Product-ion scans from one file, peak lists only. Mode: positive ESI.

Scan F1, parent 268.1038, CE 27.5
strong (>30%): 136.062
weak (<5%): 268.104

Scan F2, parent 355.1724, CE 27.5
strong (>30%): 355.172
weak (<5%): 67.055 69.932 81.070 93.070 105.071 133.101 137.060 175.148 201.054

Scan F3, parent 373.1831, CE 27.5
strong (>30%): 373.183
weak (<5%): 83.050 85.029 107.049 109.101 123.044 124.076 137.060 137.096 177.054

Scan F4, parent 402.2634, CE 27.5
strong (>30%): 69.524 69.528
medium (5-30%): 54.330 56.418 57.071 147.467 155.296 162.304 179.107

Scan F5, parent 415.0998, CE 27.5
strong (>30%): 415.100
medium (5-30%): 70.060 85.029 98.975
weak (<5%): 97.029 127.039 325.289

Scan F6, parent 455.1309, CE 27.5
strong (>30%): 455.129
medium (5-30%): 70.066 85.029 97.029 98.976 112.076 128.071 129.074 145.028 177.055

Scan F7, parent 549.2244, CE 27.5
strong (>30%): 549.225
medium (5-30%): 55.055 67.055 81.071 93.070 95.086 105.070 107.086 109.102 151.076

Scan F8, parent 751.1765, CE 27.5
strong (>30%): 145.027 177.055 185.030 245.050
medium (5-30%): 119.019 161.030 173.029 235.045 295.067 451.071

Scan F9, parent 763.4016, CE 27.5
strong (>30%): 184.073 763.404
medium (5-30%): 86.097 125.000 185.077
weak (<5%): 81.071 151.075 300.292 519.299 713.455

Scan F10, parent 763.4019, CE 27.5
strong (>30%): 184.073 763.402
medium (5-30%): 86.097 125.000 185.077
weak (<5%): 60.082 71.074 81.034 151.075 713.464

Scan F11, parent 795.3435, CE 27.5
strong (>30%): 251.118 263.118 265.133 279.112 293.128 311.139 533.212 618.243 636.255 654.265

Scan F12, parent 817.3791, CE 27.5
strong (>30%): 623.286
medium (5-30%): 563.264 817.379
weak (<5%): 184.073 433.203 475.212 476.218 477.228 622.276 624.291

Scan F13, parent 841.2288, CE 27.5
strong (>30%): 173.029 217.019 245.050 499.114
medium (5-30%): 145.035 155.019 161.030 185.029 235.030 337.061

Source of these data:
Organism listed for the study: Cinnamomum camphora
Mass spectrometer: Q Exactive
Title: Reference metabolome of Cinnamomum camphora, several tissues, redundant spectra removed
